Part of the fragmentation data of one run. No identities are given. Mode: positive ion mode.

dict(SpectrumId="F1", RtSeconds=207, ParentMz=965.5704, peakList=[(230.1159, 7), (312.1935, 7), (428.2204, 7), (643.3350, 8), (730.3513, 8), (733.4399, 7), (751.4380, 18), (752.4456, 10), (852.4953, 9), (965.5688, 100)])

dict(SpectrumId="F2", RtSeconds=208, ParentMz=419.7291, peakList=[(155.0811, 40), (183.1494, 53), (213.0853, 19), (217.1320, 39), (230.1129, 100), (245.1273, 31), (252.1361, 30), (337.2229, 49), (365.2173, 17), (399.2021, 20)])

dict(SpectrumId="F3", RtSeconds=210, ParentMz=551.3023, peakList=[(183.1115, 6), (200.1383, 71), (201.1460, 9), (215.1368, 25), (228.1346, 9), (229.1526, 16), (284.1297, 6), (326.2072, 100), (327.2149, 9), (437.7381, 8)])

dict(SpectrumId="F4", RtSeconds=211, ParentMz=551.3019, peakList=[(183.1492, 8), (200.1393, 52), (201.1240, 14), (215.1377, 18), (228.1330, 11), (229.1520, 10), (247.1133, 16), (248.1130, 7), (326.2072, 100), (327.2112, 7)])

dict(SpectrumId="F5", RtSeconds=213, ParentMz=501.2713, peakList=[(136.0751, 25), (155.0818, 32), (169.1347, 32), (197.1263, 17), (213.0874, 17), (215.1390, 92), (216.1418, 17), (230.1138, 100), (272.1613, 36), (292.1288, 27)])

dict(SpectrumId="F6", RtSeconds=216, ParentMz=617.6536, peakList=[(217.1319, 41), (229.1502, 22), (230.1131, 25), (235.1503, 20), (244.1289, 56), (245.1295, 100), (340.1344, 23), (341.1815, 81), (358.1482, 23), (360.1920, 84)])

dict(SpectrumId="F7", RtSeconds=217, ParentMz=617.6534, peakList=[(217.1330, 71), (229.1541, 30), (233.0984, 16), (244.1279, 17), (245.1272, 89), (263.1385, 20), (341.1785, 44), (358.1443, 16), (360.1907, 100), (361.1932, 16)])

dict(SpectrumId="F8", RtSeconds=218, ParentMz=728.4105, peakList=[(186.1224, 9), (187.1082, 12), (217.1333, 9), (229.1545, 27), (230.1114, 50), (244.1294, 36), (244.1709, 16), (285.1516, 10), (398.2237, 10), (728.4062, 100)])

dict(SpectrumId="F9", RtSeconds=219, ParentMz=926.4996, peakList=[(197.1296, 12), (230.1138, 11), (341.1823, 13), (373.1760, 11), (441.2459, 10), (583.3149, 11), (682.3932, 78), (683.3949, 31), (827.4362, 11), (926.4999, 100)])

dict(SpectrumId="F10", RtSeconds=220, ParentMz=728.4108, peakList=[(215.1388, 12), (229.1541, 15), (230.1103, 34), (231.1197, 10), (244.1284, 9), (266.1323, 6), (285.1432, 17), (345.1837, 6), (398.2354, 12), (728.4127, 100)])

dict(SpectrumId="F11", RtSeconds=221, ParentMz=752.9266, peakList=[(215.1383, 100), (216.1419, 16), (316.1858, 17), (453.2450, 16), (489.2375, 13), (635.3486, 19), (636.3458, 13), (653.3603, 71), (654.3682, 26), (751.3627, 39)])

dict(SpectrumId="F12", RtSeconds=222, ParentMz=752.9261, peakList=[(215.1391, 100), (216.1431, 11), (316.1860, 16), (453.2482, 17), (635.3544, 22), (636.3475, 15), (638.3510, 16), (653.3598, 66), (654.3647, 29), (751.3665, 19)])

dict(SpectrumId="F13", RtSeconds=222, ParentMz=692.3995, peakList=[(155.0851, 19), (215.1389, 100), (223.1549, 12), (229.1543, 44), (244.1293, 21), (251.1479, 20), (272.1613, 31), (280.1681, 19), (393.2504, 13), (478.2651, 14)])

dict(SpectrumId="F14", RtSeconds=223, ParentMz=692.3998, peakList=[(155.0806, 25), (215.1384, 100), (229.1541, 56), (244.1291, 52), (251.1495, 26), (272.1573, 44), (280.1665, 21), (308.1603, 18), (393.2506, 26), (478.2671, 27)])

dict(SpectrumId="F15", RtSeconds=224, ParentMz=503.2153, peakList=[(130.0640, 13), (155.0799, 12), (183.0940, 21), (183.1508, 11), (184.0754, 57), (188.0689, 13), (215.1350, 14), (229.0966, 100), (230.1027, 22), (340.1586, 10)])

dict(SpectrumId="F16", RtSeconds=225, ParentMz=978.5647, peakList=[(230.1151, 19), (326.2056, 100), (415.2124, 18), (453.2425, 19), (454.2428, 18), (530.2918, 19), (653.3600, 60), (654.3506, 31), (975.4817, 30), (978.5529, 28)])

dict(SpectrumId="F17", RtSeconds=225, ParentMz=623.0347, peakList=[(217.1324, 18), (245.1285, 16), (393.9696, 13), (415.9730, 12), (455.9894, 12), (475.9947, 15), (477.9893, 30), (540.0054, 81), (558.0150, 31), (623.0314, 100)])

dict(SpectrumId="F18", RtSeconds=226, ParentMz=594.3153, peakList=[(148.0567, 13), (215.1374, 16), (229.1560, 15), (230.1118, 11), (244.1271, 13), (245.1118, 100), (246.1188, 18), (326.2086, 11), (342.1884, 14), (583.3129, 13)])

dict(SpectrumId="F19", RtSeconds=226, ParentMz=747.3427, peakList=[(147.1127, 17), (200.1398, 18), (213.1239, 100), (215.1389, 20), (244.1284, 28), (244.1649, 88), (284.1257, 11), (330.1986, 11), (357.1122, 36), (747.3419, 43)])

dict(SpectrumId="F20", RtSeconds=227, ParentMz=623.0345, peakList=[(217.1324, 10), (393.9684, 10), (413.9782, 11), (415.9713, 10), (455.9872, 13), (475.9942, 12), (477.9877, 31), (540.0068, 78), (558.0170, 23), (623.0313, 100)])

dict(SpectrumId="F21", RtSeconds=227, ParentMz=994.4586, peakList=[(261.1231, 38), (376.1862, 100), (377.1880, 12), (489.2762, 13), (601.2621, 17), (618.2902, 28), (619.2750, 44), (620.2762, 18), (879.3849, 17), (994.4611, 31)])

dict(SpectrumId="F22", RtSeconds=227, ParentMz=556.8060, peakList=[(199.1089, 8), (227.1025, 10), (230.1127, 100), (235.1422, 17), (244.1275, 9), (245.1308, 8), (263.1393, 13), (332.1438, 22), (360.1864, 12), (365.2176, 13)])

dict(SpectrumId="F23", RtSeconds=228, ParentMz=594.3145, peakList=[(215.1385, 22), (229.1536, 9), (230.1166, 18), (230.1567, 9), (245.1126, 100), (314.1803, 12), (317.1423, 17), (318.1329, 17), (342.1819, 8), (583.3285, 31)])

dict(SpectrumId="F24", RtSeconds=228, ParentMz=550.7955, peakList=[(213.0875, 11), (217.1319, 7), (230.1134, 100), (231.1165, 9), (235.1440, 15), (245.1296, 7), (252.1351, 7), (263.1388, 8), (337.2242, 20), (365.2188, 17)])

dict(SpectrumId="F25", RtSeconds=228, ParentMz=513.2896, peakList=[(171.1483, 23), (199.1441, 9), (227.0998, 5), (245.1128, 100), (246.1187, 10), (342.1788, 12), (455.2621, 14), (456.2661, 4), (472.2908, 8), (486.2705, 5)])

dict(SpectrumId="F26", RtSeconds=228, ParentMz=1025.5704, peakList=[(245.1124, 5), (373.1721, 11), (583.3217, 14), (653.4016, 8), (781.4611, 43), (782.4639, 23), (827.4286, 76), (828.4324, 41), (829.4284, 9), (1025.5643, 100)])

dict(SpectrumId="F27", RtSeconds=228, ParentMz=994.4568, peakList=[(233.1288, 15), (261.1226, 31), (262.1276, 13), (376.1853, 100), (377.1928, 21), (618.2886, 23), (619.2720, 54), (620.2724, 17), (879.3914, 25), (994.4612, 42)])

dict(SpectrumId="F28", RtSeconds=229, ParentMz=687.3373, peakList=[(197.1248, 8), (213.1235, 41), (214.1247, 8), (217.0800, 9), (229.1528, 100), (230.1111, 18), (230.1610, 12), (341.1866, 12), (440.2471, 24), (472.1998, 8)])

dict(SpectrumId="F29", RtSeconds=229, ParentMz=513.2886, peakList=[(171.1490, 20), (199.1441, 9), (245.1133, 100), (246.1176, 11), (342.1812, 15), (427.2710, 6), (455.2658, 21), (456.2675, 6), (472.2907, 10), (486.2694, 6)])

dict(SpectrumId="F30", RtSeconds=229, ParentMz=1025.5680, peakList=[(373.1712, 6), (583.3231, 10), (653.3994, 6), (781.4597, 34), (782.4626, 17), (783.4650, 4), (827.4291, 63), (828.4326, 29), (829.4362, 8), (1025.5663, 100)])

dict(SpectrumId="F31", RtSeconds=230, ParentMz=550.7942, peakList=[(136.0749, 8), (213.0866, 10), (217.1339, 8), (230.1135, 100), (231.1159, 11), (235.1436, 15), (245.1292, 5), (263.1391, 9), (337.2249, 20), (365.2204, 16)])

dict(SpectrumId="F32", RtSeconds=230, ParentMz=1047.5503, peakList=[(156.0728, 3), (195.1177, 4), (231.1044, 4), (326.2051, 5), (386.2322, 4), (470.2730, 4), (921.0492, 4), (1025.5723, 3), (1027.5342, 4), (1047.5486, 100)])

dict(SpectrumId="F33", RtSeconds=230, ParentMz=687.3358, peakList=[(212.1017, 17), (213.1224, 9), (217.0818, 14), (229.1542, 100), (230.1609, 21), (288.1185, 9), (343.2016, 8), (440.2503, 30), (441.2525, 7), (534.2234, 7)])

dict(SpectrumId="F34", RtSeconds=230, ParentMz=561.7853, peakList=[(136.0750, 30), (213.0849, 8), (217.1319, 18), (230.1123, 100), (231.1165, 14), (235.1441, 33), (245.1239, 14), (263.1378, 17), (337.2224, 20), (365.2171, 19)])

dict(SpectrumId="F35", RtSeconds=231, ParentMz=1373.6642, peakList=[(331.1334, 4), (440.2479, 18), (441.2467, 6), (534.2068, 5), (596.2626, 4), (934.4164, 21), (935.4225, 9), (936.4185, 4), (1107.4531, 4), (1373.6711, 100)])

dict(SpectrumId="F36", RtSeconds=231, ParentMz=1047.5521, peakList=[(341.1755, 8), (344.1868, 8), (424.2182, 7), (428.2105, 7), (440.2338, 7), (504.0774, 7), (600.4001, 8), (879.4271, 7), (914.8105, 7), (1047.5507, 100)])

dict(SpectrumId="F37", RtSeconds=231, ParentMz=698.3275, peakList=[(212.1026, 20), (217.0809, 14), (229.1559, 100), (230.1569, 14), (244.1280, 8), (288.1200, 13), (343.1941, 5), (440.2525, 28), (441.2533, 10), (553.3314, 5)])

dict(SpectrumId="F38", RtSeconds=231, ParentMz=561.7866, peakList=[(136.0753, 42), (213.0863, 11), (217.1345, 37), (230.1125, 100), (231.1142, 18), (235.1438, 35), (245.1304, 14), (263.1404, 24), (337.2220, 10), (365.2162, 27)])

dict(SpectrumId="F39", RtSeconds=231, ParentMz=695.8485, peakList=[(189.0863, 5), (212.1054, 6), (217.0810, 13), (229.1541, 100), (230.1559, 13), (288.1191, 17), (343.1977, 6), (440.2478, 39), (441.2514, 11), (619.2715, 6)])

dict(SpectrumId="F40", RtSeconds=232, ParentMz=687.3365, peakList=[(212.1029, 14), (213.1169, 5), (217.0818, 11), (229.1546, 100), (230.1562, 9), (288.1180, 7), (343.1993, 4), (440.2493, 28), (441.2527, 6), (534.2213, 5)])

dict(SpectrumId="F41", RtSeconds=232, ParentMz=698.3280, peakList=[(212.1057, 9), (217.0834, 21), (229.1543, 100), (230.1155, 7), (230.1614, 10), (288.1169, 11), (326.2018, 8), (440.2515, 24), (441.2480, 11), (472.2054, 6)])

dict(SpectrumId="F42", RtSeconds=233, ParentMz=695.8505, peakList=[(212.1028, 23), (217.0818, 15), (229.1544, 100), (230.1119, 22), (230.1575, 10), (244.1285, 7), (288.1184, 22), (343.1914, 10), (440.2513, 26), (441.2460, 7)])

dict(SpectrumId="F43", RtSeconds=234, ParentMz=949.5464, peakList=[(205.1132, 5), (213.1225, 100), (214.1285, 12), (217.1291, 6), (228.1362, 5), (313.1981, 5), (581.2932, 7), (653.3608, 11), (654.3583, 7), (933.4666, 5)])

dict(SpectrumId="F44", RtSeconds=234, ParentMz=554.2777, peakList=[(116.0705, 15), (136.0753, 20), (183.1527, 15), (217.1345, 14), (229.1576, 17), (230.1127, 100), (231.1149, 23), (263.1336, 13), (337.2218, 21), (365.2161, 12)])

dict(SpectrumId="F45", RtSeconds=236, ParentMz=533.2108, peakList=[(116.0715, 8), (146.0256, 41), (148.0284, 7), (183.1410, 6), (198.1270, 8), (229.0636, 11), (229.1529, 100), (230.1578, 10), (244.1262, 13), (298.1703, 6)])

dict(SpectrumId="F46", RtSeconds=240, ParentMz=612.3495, peakList=[(215.1319, 9), (217.0799, 10), (217.1335, 12), (224.1458, 12), (229.1531, 11), (245.1093, 12), (259.1543, 71), (287.1512, 100), (288.1602, 19), (583.3170, 11)])

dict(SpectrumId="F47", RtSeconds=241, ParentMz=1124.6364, peakList=[(472.2396, 8), (473.2374, 5), (583.3256, 6), (781.4557, 27), (782.4732, 19), (827.4222, 4), (926.4940, 37), (927.5013, 11), (928.5029, 5), (1124.6340, 100)])

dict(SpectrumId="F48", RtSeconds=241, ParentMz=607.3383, peakList=[(116.0721, 17), (185.1714, 15), (211.1477, 12), (217.1318, 22), (228.1385, 12), (230.1130, 100), (231.1179, 18), (244.1307, 15), (337.2330, 13), (365.2151, 13)])

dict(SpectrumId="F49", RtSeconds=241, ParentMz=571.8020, peakList=[(171.1490, 92), (199.1080, 36), (199.1442, 54), (227.1031, 52), (230.1134, 36), (344.1813, 100), (345.1844, 16), (455.2623, 18), (474.7427, 37), (475.2471, 17)])

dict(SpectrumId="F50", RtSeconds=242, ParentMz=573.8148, peakList=[(171.1490, 100), (199.1073, 26), (199.1436, 74), (227.1023, 52), (230.1132, 25), (344.1808, 99), (345.1839, 24), (455.2628, 20), (474.7454, 49), (475.2461, 36)])

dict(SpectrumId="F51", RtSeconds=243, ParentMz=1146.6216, peakList=[(192.0921, 5), (344.1797, 14), (365.2261, 7), (367.2304, 6), (594.3187, 14), (655.2739, 5), (876.2222, 5), (913.4636, 6), (1142.5549, 8), (1146.6096, 100)])

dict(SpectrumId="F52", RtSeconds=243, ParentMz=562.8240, peakList=[(171.1492, 56), (199.1074, 46), (199.1443, 40), (227.1027, 64), (245.1148, 24), (326.1711, 26), (342.1813, 22), (344.1816, 100), (345.1835, 20), (455.2639, 33)])

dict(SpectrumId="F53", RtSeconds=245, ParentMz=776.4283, peakList=[(229.1581, 10), (230.1135, 13), (244.1332, 9), (245.1123, 100), (263.1433, 11), (331.1587, 15), (344.1826, 10), (583.3267, 16), (725.4213, 41), (726.4144, 18)])

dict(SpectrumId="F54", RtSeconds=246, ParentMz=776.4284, peakList=[(245.1129, 100), (246.1148, 9), (296.1942, 7), (331.1592, 6), (583.3345, 8), (584.3290, 5), (626.3565, 5), (707.4186, 9), (725.4177, 21), (726.4245, 11)])

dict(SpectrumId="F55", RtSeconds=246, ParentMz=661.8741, peakList=[(229.1544, 7), (230.1145, 7), (231.1196, 4), (245.1132, 100), (246.1147, 21), (247.1131, 5), (455.2718, 4), (496.3158, 14), (497.3245, 6), (583.3243, 9)])

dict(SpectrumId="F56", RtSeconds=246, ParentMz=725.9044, peakList=[(229.1554, 11), (230.1105, 12), (244.1346, 9), (245.1131, 100), (246.1115, 21), (326.2078, 6), (440.2484, 6), (583.3270, 10), (624.3741, 18), (625.3695, 10)])

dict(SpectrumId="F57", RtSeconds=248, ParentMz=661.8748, peakList=[(101.0712, 4), (230.1134, 4), (245.1142, 100), (246.1187, 8), (298.1761, 3), (397.2438, 6), (496.3140, 17), (497.3182, 4), (583.3234, 13), (584.3229, 4)])

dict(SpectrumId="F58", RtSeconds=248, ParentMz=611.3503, peakList=[(197.1302, 6), (245.1123, 100), (246.1139, 12), (296.1940, 10), (297.1998, 4), (342.1812, 6), (344.1832, 5), (395.2648, 9), (583.3229, 13), (584.3367, 5)])

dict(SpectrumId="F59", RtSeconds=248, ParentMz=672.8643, peakList=[(199.1091, 16), (229.1575, 13), (230.1146, 12), (245.1123, 100), (246.1187, 10), (296.2012, 15), (397.2500, 13), (473.2810, 45), (474.2769, 12), (496.3120, 19)])

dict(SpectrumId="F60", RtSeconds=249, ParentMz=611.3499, peakList=[(116.0720, 8), (197.1303, 6), (209.0941, 6), (245.1130, 100), (246.1151, 14), (296.1974, 11), (344.1836, 7), (356.1683, 6), (395.2614, 8), (583.3305, 14)])

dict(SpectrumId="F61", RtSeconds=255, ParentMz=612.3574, peakList=[(171.1484, 38), (199.1160, 20), (199.1444, 100), (227.1020, 46), (245.1122, 26), (296.1960, 17), (344.1830, 90), (345.1810, 18), (455.2745, 20), (583.3255, 36)])

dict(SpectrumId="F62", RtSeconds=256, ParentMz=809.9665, peakList=[(187.0592, 5), (215.1171, 6), (230.1131, 13), (244.1325, 5), (245.1091, 9), (360.1916, 100), (361.1920, 37), (371.1563, 8), (459.2610, 6), (594.3408, 5)])

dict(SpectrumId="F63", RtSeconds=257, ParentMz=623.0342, peakList=[(393.9713, 21), (413.9783, 11), (415.9710, 13), (455.9867, 19), (475.9933, 18), (477.9897, 41), (540.0064, 98), (541.0112, 14), (558.0169, 28), (623.0313, 100)])

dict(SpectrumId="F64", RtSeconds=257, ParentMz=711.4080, peakList=[(199.1109, 6), (227.1033, 23), (228.1112, 7), (326.1707, 10), (344.1820, 100), (345.1868, 20), (397.2419, 6), (496.3118, 16), (583.3220, 12), (584.3300, 8)])

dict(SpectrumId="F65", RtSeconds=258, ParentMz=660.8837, peakList=[(227.0995, 16), (230.1139, 13), (296.1974, 19), (344.1806, 100), (345.1914, 12), (360.1972, 10), (395.2634, 16), (472.2419, 10), (583.3054, 9), (583.3347, 11)])

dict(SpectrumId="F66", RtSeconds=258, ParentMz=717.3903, peakList=[(199.1073, 19), (227.1017, 30), (230.1140, 15), (245.1128, 100), (344.1819, 75), (345.1829, 18), (480.2744, 16), (508.2807, 42), (583.3245, 45), (584.3229, 15)])

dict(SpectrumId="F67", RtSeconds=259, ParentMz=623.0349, peakList=[(331.9518, 13), (393.9703, 23), (413.9756, 16), (415.9720, 14), (455.9881, 19), (475.9918, 18), (477.9878, 45), (540.0056, 95), (558.0176, 32), (623.0310, 100)])

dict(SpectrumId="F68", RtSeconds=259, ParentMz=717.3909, peakList=[(245.1131, 100), (246.1158, 11), (344.1837, 10), (409.2079, 19), (480.2828, 7), (508.2740, 36), (509.2772, 8), (583.3229, 24), (584.3301, 7), (607.3435, 17)])

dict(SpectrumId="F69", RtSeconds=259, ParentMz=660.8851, peakList=[(169.1320, 10), (227.1032, 39), (229.1522, 23), (242.1525, 9), (245.1277, 14), (343.1902, 9), (344.1804, 100), (345.1881, 19), (396.2542, 9), (583.3267, 17)])

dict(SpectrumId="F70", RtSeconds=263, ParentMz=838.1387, peakList=[(245.1140, 100), (246.1173, 17), (340.1581, 6), (342.1806, 16), (373.1733, 8), (455.2689, 11), (583.3203, 22), (653.3620, 27), (654.3610, 23), (827.4398, 16)])

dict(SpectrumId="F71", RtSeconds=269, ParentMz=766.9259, peakList=[(227.1033, 17), (344.1821, 100), (345.1853, 16), (409.2086, 34), (480.2874, 14), (508.2773, 89), (509.2761, 21), (583.3271, 47), (607.3474, 33), (608.3428, 14)])

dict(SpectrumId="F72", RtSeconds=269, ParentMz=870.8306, peakList=[(244.1287, 8), (245.1100, 7), (344.1804, 100), (345.1816, 10), (453.2432, 10), (583.3191, 25), (584.3359, 7), (585.3217, 7), (638.3678, 8), (653.3578, 17)])

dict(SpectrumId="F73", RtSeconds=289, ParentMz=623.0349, peakList=[(393.9719, 20), (413.9789, 11), (415.9704, 11), (455.9874, 18), (475.9929, 19), (477.9900, 38), (540.0056, 89), (541.0073, 11), (558.0174, 30), (623.0318, 100)])

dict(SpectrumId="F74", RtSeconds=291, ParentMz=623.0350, peakList=[(331.9543, 10), (393.9697, 17), (415.9752, 12), (455.9872, 20), (475.9940, 22), (477.9910, 34), (540.0062, 100), (541.0116, 10), (558.0162, 28), (623.0314, 94)])

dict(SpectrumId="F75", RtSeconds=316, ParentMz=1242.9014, peakList=[(373.2726, 18), (426.3210, 100), (427.3250, 29), (817.5822, 76), (818.5870, 39), (819.5834, 10), (834.6071, 38), (835.6111, 18), (836.6142, 6), (839.5649, 15)])

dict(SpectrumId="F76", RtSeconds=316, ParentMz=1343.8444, peakList=[(111.0477, 2), (431.2740, 6), (432.2815, 2), (839.5620, 100), (840.5643, 54), (841.5656, 16), (842.5869, 4)])

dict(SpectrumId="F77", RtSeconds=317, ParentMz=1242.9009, peakList=[(373.2766, 11), (426.3199, 100), (427.3250, 38), (431.2749, 11), (817.5851, 65), (818.5835, 36), (819.5801, 10), (834.6094, 35), (835.6239, 16), (839.5634, 19)])

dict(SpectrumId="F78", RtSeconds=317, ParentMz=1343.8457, peakList=[(141.0571, 3), (206.1169, 5), (554.2645, 4), (613.8070, 4), (839.4525, 3), (839.5613, 100), (840.5668, 30), (841.5677, 15), (874.4997, 3), (938.5077, 5)])

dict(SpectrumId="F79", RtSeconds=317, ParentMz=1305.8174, peakList=[(489.2384, 38), (490.2388, 11), (491.2357, 10), (839.5601, 17), (840.5594, 12), (841.5873, 9), (897.5223, 100), (898.5258, 33), (899.5317, 21), (900.5251, 9)])

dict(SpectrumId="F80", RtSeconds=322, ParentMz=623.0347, peakList=[(393.9698, 21), (413.9736, 14), (415.9726, 13), (455.9893, 15), (475.9938, 19), (477.9892, 35), (540.0070, 100), (541.0079, 12), (558.0165, 30), (623.0317, 93)])

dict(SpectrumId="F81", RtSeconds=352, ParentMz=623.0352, peakList=[(331.9528, 12), (393.9724, 20), (415.9724, 16), (455.9888, 16), (475.9939, 21), (477.9884, 38), (540.0065, 100), (541.0120, 10), (558.0168, 31), (623.0319, 97)])

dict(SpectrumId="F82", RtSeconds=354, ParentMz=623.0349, peakList=[(331.9547, 12), (393.9700, 29), (415.9711, 14), (455.9861, 21), (475.9920, 25), (477.9895, 36), (540.0062, 97), (541.0092, 13), (558.0164, 33), (623.0327, 100)])

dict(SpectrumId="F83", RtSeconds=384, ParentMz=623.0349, peakList=[(393.9699, 17), (413.9795, 12), (415.9724, 13), (455.9864, 15), (475.9959, 15), (477.9867, 37), (540.0061, 88), (541.0099, 9), (558.0151, 34), (623.0322, 100)])

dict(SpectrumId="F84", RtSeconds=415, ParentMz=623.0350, peakList=[(393.9711, 23), (413.9785, 10), (415.9714, 9), (455.9850, 18), (475.9927, 21), (477.9914, 31), (540.0061, 100), (541.0063, 11), (558.0172, 29), (623.0324, 92)])

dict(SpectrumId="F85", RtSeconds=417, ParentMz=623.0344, peakList=[(331.9550, 11), (351.9609, 11), (393.9718, 23), (415.9725, 17), (455.9889, 14), (475.9911, 19), (477.9888, 44), (540.0061, 100), (558.0165, 36), (623.0320, 96)])

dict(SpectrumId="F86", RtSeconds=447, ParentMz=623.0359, peakList=[(351.9617, 10), (393.9692, 23), (413.9752, 18), (415.9734, 18), (455.9855, 16), (475.9930, 18), (477.9883, 34), (540.0059, 100), (558.0136, 28), (623.0312, 88)])

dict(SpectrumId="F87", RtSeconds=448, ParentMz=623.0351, peakList=[(331.9577, 13), (393.9712, 20), (413.9810, 11), (415.9718, 15), (455.9908, 19), (475.9953, 24), (477.9897, 40), (540.0059, 99), (558.0170, 32), (623.0307, 100)])

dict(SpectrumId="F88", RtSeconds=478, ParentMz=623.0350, peakList=[(393.9695, 15), (413.9754, 13), (415.9727, 14), (455.9864, 17), (475.9944, 19), (477.9900, 39), (540.0054, 100), (541.0049, 11), (558.0181, 30), (623.0308, 98)])

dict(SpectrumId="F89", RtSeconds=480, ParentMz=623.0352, peakList=[(331.9544, 11), (393.9673, 18), (413.9783, 13), (415.9691, 17), (455.9861, 17), (475.9915, 21), (477.9906, 30), (540.0070, 90), (558.0155, 32), (623.0331, 100)])

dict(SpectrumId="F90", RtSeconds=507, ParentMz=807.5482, peakList=[(520.8271, 5), (807.5465, 100)])

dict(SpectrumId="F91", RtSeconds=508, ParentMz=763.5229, peakList=[(579.5348, 4), (763.5192, 100)])

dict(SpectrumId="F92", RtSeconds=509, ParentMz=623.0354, peakList=[(393.9701, 18), (413.9769, 11), (415.9753, 14), (455.9858, 15), (475.9949, 17), (477.9886, 37), (540.0066, 100), (541.0086, 11), (558.0168, 34), (623.0310, 98)])

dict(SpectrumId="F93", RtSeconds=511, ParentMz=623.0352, peakList=[(351.9598, 12), (393.9708, 20), (415.9747, 17), (455.9892, 18), (475.9936, 15), (477.9938, 36), (540.0072, 100), (541.0063, 11), (558.0197, 26), (623.0316, 80)])

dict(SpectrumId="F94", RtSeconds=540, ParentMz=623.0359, peakList=[(393.9676, 18), (413.9759, 12), (415.9724, 10), (455.9865, 13), (475.9940, 11), (477.9892, 40), (540.0070, 100), (541.0160, 10), (558.0146, 30), (623.0319, 90)])

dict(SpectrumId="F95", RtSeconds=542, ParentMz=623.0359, peakList=[(331.9557, 17), (393.9712, 18), (413.9765, 14), (415.9701, 14), (455.9889, 19), (475.9948, 24), (477.9897, 37), (540.0079, 92), (558.0156, 32), (623.0320, 100)])

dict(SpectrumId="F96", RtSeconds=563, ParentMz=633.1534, peakList=[(225.0405, 6), (312.3034, 4), (633.1517, 100)])

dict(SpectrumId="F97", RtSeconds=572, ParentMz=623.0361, peakList=[(393.9724, 21), (413.9778, 11), (415.9729, 16), (455.9859, 18), (475.9928, 21), (477.9895, 41), (540.0056, 100), (541.0090, 11), (558.0179, 35), (623.0336, 92)])

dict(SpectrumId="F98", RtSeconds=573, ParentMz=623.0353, peakList=[(393.9704, 22), (413.9778, 10), (415.9742, 13), (455.9889, 17), (475.9939, 19), (477.9908, 32), (540.0068, 93), (541.0121, 10), (558.0176, 33), (623.0316, 100)])

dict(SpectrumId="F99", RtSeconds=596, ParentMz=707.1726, peakList=[(223.0618, 11), (223.0975, 6), (355.0656, 6), (356.0736, 15), (357.0716, 9), (361.0353, 7), (362.0233, 10), (563.5009, 9), (565.5217, 6), (707.1668, 100)])

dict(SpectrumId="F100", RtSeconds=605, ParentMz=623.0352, peakList=[(393.9707, 19), (413.9765, 11), (415.9739, 15), (455.9861, 15), (475.9915, 18), (477.9894, 41), (540.0059, 93), (541.0087, 10), (558.0156, 28), (623.0337, 100)])

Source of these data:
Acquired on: maXis
Time: 12 h
Treatment: Glycocholic acid
Setting: bioreactor
Title: Bile Acid Bioreactor Samples
Keywords: Bile Acids
